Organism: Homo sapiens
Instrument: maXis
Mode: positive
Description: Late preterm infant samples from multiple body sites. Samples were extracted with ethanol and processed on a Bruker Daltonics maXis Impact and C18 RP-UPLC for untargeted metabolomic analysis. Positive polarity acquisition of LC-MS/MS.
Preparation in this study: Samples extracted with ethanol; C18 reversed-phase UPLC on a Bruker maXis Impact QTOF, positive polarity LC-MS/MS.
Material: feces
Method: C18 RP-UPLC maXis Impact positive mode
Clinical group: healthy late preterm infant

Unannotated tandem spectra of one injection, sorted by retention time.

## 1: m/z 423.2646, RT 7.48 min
134.9888 13
153.0001 46
162.9849 34
180.9960 100
181.9995 4
199.0071 14
237.0606 4

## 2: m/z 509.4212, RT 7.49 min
71.0882 9
85.1038 21
89.0627 90
107.0744 4
113.1366 5
127.1537 6
133.0906 100
134.0937 8
177.1188 37
180.9965 4
183.2161 7
239.1580 5
274.1886 6
283.1861 8
296.2034 93
296.7050 26
297.2068 6
327.2133 10

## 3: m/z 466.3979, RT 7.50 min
71.0886 12
85.1045 23
89.0627 100
90.0662 6
133.0904 97
153.0006 17
161.0710 13
162.9844 20
177.1178 29
180.9957 90
183.2163 6
195.1284 6
199.0068 17
237.0603 13
239.1568 8
252.1756 42
283.1837 14
321.1318 6

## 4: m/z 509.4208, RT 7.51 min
71.0884 17
85.1039 25
87.0463 4
89.0627 100
90.0657 6
113.1364 6
127.1525 6
133.0901 99
134.0940 8
177.1181 36
183.2168 10
274.1892 8
283.1837 7
296.2030 60
296.7040 18
297.2051 4
327.2126 9
475.2885 9

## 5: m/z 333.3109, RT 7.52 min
71.0887 28
85.1044 31
86.1073 4
89.0620 100
90.0676 5
91.0575 24
105.0362 10
107.0732 9
133.0897 26
149.0658 25
150.0693 6
151.1017 55
240.2749 33
241.2786 11

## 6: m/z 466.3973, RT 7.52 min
71.0881 13
85.1045 22
89.0627 100
90.0658 5
127.1531 6
133.0903 85
134.0945 5
153.0000 7
161.0700 7
162.9840 6
177.1177 26
180.9954 41
183.2155 7
195.1292 5
199.0067 7
239.1558 7
252.1751 28
283.1845 13

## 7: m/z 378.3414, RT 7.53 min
71.0878 21
85.1041 24
89.0626 100
90.0634 4
91.0584 4
97.1050 5
105.0732 4
107.0745 8
133.0899 56
134.0943 6
145.1061 7
147.1215 6
151.1003 17
157.1062 5
159.1217 9
177.1185 9
195.1292 40
196.1346 4

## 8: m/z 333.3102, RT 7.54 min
71.0884 28
85.1032 44
89.0629 100
91.0569 37
105.0362 16
107.0731 7
133.0871 19
149.0636 29
150.0686 5
151.1011 57
207.0572 5
240.2759 42
241.2796 6
249.0491 8

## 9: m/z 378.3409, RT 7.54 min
71.0872 18
85.1046 18
86.1078 4
89.0626 100
90.0656 7
107.0732 8
109.1043 4
113.1355 3
131.0894 3
133.0902 51
134.0933 7
145.1047 6
147.1203 5
151.1014 14
159.1217 6
177.1181 10
195.1290 34
196.1332 4

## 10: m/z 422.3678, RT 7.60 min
71.0877 3
85.1039 8
89.0623 35
90.0663 2
133.0899 29
134.0931 3
134.9875 10
151.1017 4
152.9997 49
162.9843 36
177.1185 4
179.0048 3
180.9948 100
182.0009 3
195.1281 5
199.0056 14
237.0597 3
239.1568 8

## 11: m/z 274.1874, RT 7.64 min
100.9911 19
113.0386 13
119.0064 19
126.0471 14
137.0174 17
139.0563 38
145.0220 24
148.0611 16
161.0703 100
163.0324 61
181.0435 44
183.0829 78
189.0483 26
207.0601 59
225.0715 15
233.0770 44
251.0875 68
274.1885 71

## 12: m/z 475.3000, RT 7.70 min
113.0264 3
123.0110 29
141.0220 86
142.0250 8
151.0072 5
159.0330 70
160.0368 6
169.0174 86
170.0214 7
187.0283 100
188.0313 7
197.0134 9
197.0854 4
215.0245 26
225.0811 6
243.0925 7
271.0875 6
431.2574 9

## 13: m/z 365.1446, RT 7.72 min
105.0378 11
109.1054 7
141.0024 5
151.0187 5
152.9917 5
163.0795 6
179.0604 5
237.1904 11
243.1028 11
281.1178 9
283.1439 8
297.1206 9
299.1369 17
300.1390 5
301.1524 11
319.1660 35
337.1714 7
365.1446 100

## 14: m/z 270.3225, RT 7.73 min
71.0881 9
85.1046 11
163.0365 4
207.0586 4
251.0802 4
270.3232 100

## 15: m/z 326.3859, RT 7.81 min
184.2102 2
186.2262 21
187.2293 3
326.3860 100

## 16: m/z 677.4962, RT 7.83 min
337.1122 6
338.1151 1
365.1440 13
366.1468 3
675.4676 1
677.4961 100

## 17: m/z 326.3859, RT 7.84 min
184.2104 2
186.2261 21
187.2299 3
326.3860 100

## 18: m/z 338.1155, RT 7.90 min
81.0715 16
98.9781 42
105.0374 14
116.9879 15
123.1201 15
150.9883 24
159.0010 14
177.0125 18
251.0849 13
253.0223 18
336.2022 13
336.3150 21
338.1174 100

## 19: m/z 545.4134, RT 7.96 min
337.1128 2
447.2978 1
543.3848 1
545.4139 100

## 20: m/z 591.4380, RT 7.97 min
411.3709 100
412.3743 33
413.3780 5
429.3827 4
589.4416 27

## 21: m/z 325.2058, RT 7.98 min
184.2096 7
186.2258 47
187.2287 6
325.2064 100

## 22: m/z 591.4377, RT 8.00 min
411.3710 100
412.3745 31
413.3776 5
429.3813 4
589.4406 13

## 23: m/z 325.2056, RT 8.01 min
119.0901 10
186.2265 50
269.1405 12
325.2075 100

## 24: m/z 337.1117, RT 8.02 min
105.0367 5
159.1204 4
171.0028 6
177.0096 6
209.0310 4
335.1923 4
335.3450 14
337.1118 100

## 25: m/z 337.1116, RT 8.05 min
105.0356 7
149.0662 3
150.9872 8
179.0023 3
209.0309 4
335.3481 10
337.1116 100

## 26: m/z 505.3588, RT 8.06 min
101.0630 1
109.1037 1
111.0428 1
156.0775 1
163.1138 1
171.0665 1
199.0984 1
279.2383 1
337.1674 2
377.1937 1
425.2453 1
502.2772 1
502.3911 12
503.3443 3
503.3914 5
505.3605 100

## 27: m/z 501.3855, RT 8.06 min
95.0841 1
121.0677 3
133.0885 2
163.1175 1
165.0935 2
209.1225 1
261.1118 1
289.2603 2
315.1912 1
337.1086 1
337.1643 1
377.1962 1
442.2375 1
498.2884 4
498.3728 4
499.2984 3
499.3843 38
501.3866 100

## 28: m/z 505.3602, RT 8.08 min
95.0886 1
101.0606 1
107.0880 1
109.1019 1
111.0420 1
127.0404 1
156.0785 2
186.0921 2
199.1003 1
209.1256 1
215.0944 1
337.1694 2
377.2014 1
502.3897 22
503.2952 1
503.3928 7
505.3598 100

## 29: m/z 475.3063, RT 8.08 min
89.0257 6
95.0880 5
113.0253 10
135.1201 4
139.0073 7
145.0914 4
147.1204 8
185.0131 9
203.0231 6
251.0518 82
252.0550 14
307.1164 100
308.1206 18
363.1790 90
364.1852 21
419.2439 7
472.3426 28
473.3428 9

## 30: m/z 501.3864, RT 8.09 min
89.0622 1
121.0670 1
133.0894 1
165.0940 1
186.0917 1
289.2555 1
385.1533 1
386.1591 1
387.1620 1
441.2216 1
442.2210 5
443.2268 1
498.2856 8
498.3709 1
499.2868 4
499.3864 12
501.3856 100
